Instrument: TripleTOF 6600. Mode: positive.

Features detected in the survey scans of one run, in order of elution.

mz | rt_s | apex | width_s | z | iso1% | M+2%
411.488 | 380 | 2.5e3 | 14 | 2 | 48 | -
183.022 | 380 | 2.5e3 | 7 | - | - | -
481.256 | 380 | 2.1e3 | 3 | - | - | -
325.534 | 380 | 1.5e3 | 35 | 3 | 36 | -
515.964 | 380 | 3.5e3 | 4 | 3 | 85 | -
614.823 | 380 | 2.3e3 | 4 | 2 | 50 | -
639.644 | 381 | 6.7e3 | 3 | 3 | 95 | -
492.218 | 381 | 1.7e3 | 4 | - | - | -
329.163 | 382 | 6.7e3 | 4 | 3 | 49 | -
485.256 | 382 | 4.5e3 | 4 | 2 | 57 | -
493.236 | 382 | 3.0e3 | 3 | - | - | -
782.446 | 382 | 2.7e3 | 4 | 1 | 44 | -
389.157 | 382 | 2.4e3 | 5 | 2 | 41 | -
334.487 | 382 | 2.0e3 | 3 | 3 | 49 | -
499.294 | 382 | 1.5e3 | 4 | - | - | -
501.226 | 382 | 1.5e3 | 3 | - | - | -
391.726 | 382 | 1.3e3 | 6 | 2 | 52 | -
323.838 | 382 | 1.1e3 | 3 | - | - | -
324.502 | 382 | 1.0e3 | 3 | - | - | -
947.525 | 383 | 5.4e3 | 3 | 1 | 52 | -
621.830 | 383 | 5.3e3 | 5 | 2 | 60 | -
397.143 | 383 | 5.1e3 | 4 | 2 | 39 | -
342.914 | 383 | 4.4e3 | 4 | - | - | -
588.288 | 383 | 2.8e3 | 3 | 2 | 59 | -
969.506 | 383 | 2.7e3 | 3 | 1 | 47 | -
496.248 | 383 | 2.5e3 | 4 | 2 | 48 | -
405.128 | 383 | 2.4e3 | 4 | 2 | 37 | -
388.630 | 383 | 2.2e3 | 4 | - | - | -
390.150 | 383 | 2.0e3 | 4 | - | - | -
471.518 | 383 | 1.8e3 | 4 | 3 | 133 | -
991.486 | 383 | 1.8e3 | 3 | - | - | -
633.279 | 383 | 1.6e3 | 4 | - | - | -
457.544 | 383 | 1.5e3 | 3 | - | - | -
578.303 | 383 | 1.3e3 | 5 | - | - | -
404.626 | 383 | 1.3e3 | 4 | - | - | -
265.098 | 383 | 1.1e3 | 3 | - | - | -
263.137 | 383 | 1.0e3 | 4 | - | - | -
451.226 | 384 | 7.7e3 | 4 | 3 | 64 | -
670.279 | 384 | 7.3e3 | 4 | - | - | -
461.872 | 384 | 7.3e3 | 4 | 3 | 59 | -
342.664 | 384 | 7.2e3 | 4 | 2 | 29 | -
688.298 | 384 | 7.1e3 | 4 | 2 | 57 | -
344.653 | 384 | 7.1e3 | 4 | 2 | 44 | -
664.845 | 384 | 6.7e3 | 4 | - | - | -
337.164 | 384 | 6.1e3 | 3 | - | - | -
676.336 | 384 | 5.0e3 | 4 | 2 | 61 | -
435.240 | 384 | 5.0e3 | 12 | 3 | 100 | -
344.904 | 384 | 4.9e3 | 3 | - | - | -
461.537 | 384 | 4.9e3 | 3 | 1 | 49 | -
684.320 | 384 | 4.9e3 | 5 | 2 | 52 | -
336.666 | 384 | 4.6e3 | 4 | - | - | -
687.797 | 384 | 4.1e3 | 4 | - | - | -
336.917 | 384 | 3.7e3 | 3 | - | - | -
683.821 | 384 | 3.6e3 | 4 | - | - | -
373.686 | 384 | 3.4e3 | 4 | - | - | -
337.415 | 384 | 3.4e3 | 3 | - | - | -
576.312 | 384 | 3.2e3 | 4 | - | - | -
691.303 | 384 | 2.8e3 | 4 | 2 | 108 | -
344.402 | 384 | 2.4e3 | 3 | - | - | -
346.656 | 384 | 2.4e3 | 3 | - | - | -
687.321 | 384 | 2.2e3 | 3 | - | - | -
493.200 | 384 | 2.2e3 | 7 | - | - | -
648.297 | 384 | 1.9e3 | 2 | 1 | 33 | -
443.566 | 384 | 1.9e3 | 4 | - | - | -
686.272 | 384 | 1.9e3 | 3 | - | - | -
343.626 | 384 | 1.7e3 | 3 | - | - | -
336.158 | 384 | 1.6e3 | 3 | - | - | -
659.273 | 384 | 1.6e3 | 3 | - | - | -
458.537 | 384 | 1.5e3 | 3 | - | - | -
333.395 | 384 | 1.5e3 | 3 | - | - | -
339.168 | 384 | 1.4e3 | 3 | - | - | -
706.773 | 384 | 1.3e3 | 3 | 2 | 97 | -
812.735 | 384 | 1.3e3 | 4 | - | - | -
608.324 | 384 | 1.2e3 | 5 | - | - | -
777.309 | 384 | 1.2e3 | 4 | 1 | 43 | -
338.669 | 384 | 1.2e3 | 3 | - | - | -
447.277 | 384 | 1.1e3 | 3 | - | - | -
584.326 | 384 | 1.1e3 | 5 | - | - | -
697.059 | 384 | 5.9e3 | 5 | - | - | -
697.202 | 384 | 5.6e3 | 5 | - | - | -
813.068 | 384 | 5.2e3 | 4 | 3 | 83 | -
694.313 | 384 | 4.9e3 | 4 | 2 | 55 | -
696.916 | 384 | 3.7e3 | 4 | - | - | -
812.901 | 384 | 3.6e3 | 4 | 3 | 132 | -
697.489 | 384 | 2.9e3 | 4 | - | - | -
610.053 | 384 | 2.5e3 | 4 | - | - | -
610.180 | 384 | 2.4e3 | 5 | - | - | -
610.303 | 384 | 2.0e3 | 4 | - | - | -
609.929 | 384 | 1.9e3 | 4 | 2 | 58 | -
696.775 | 384 | 1.8e3 | 4 | - | - | -
975.682 | 384 | 1.5e3 | 3 | - | - | -
697.632 | 384 | 1.4e3 | 4 | - | - | -
699.380 | 384 | 1.2e3 | 7 | - | - | -
975.480 | 384 | 1.1e3 | 4 | - | - | -
697.336 | 385 | 9.6e3 | 3 | - | - | -
605.323 | 385 | 6.7e3 | 4 | 2 | 60 | -
341.428 | 385 | 6.2e3 | 3 | - | - | -
349.419 | 385 | 5.6e3 | 4 | 2 | 43 | -
692.851 | 385 | 5.1e3 | 4 | 2 | 69 | -
700.393 | 385 | 4.3e3 | 4 | 2 | 82 | -
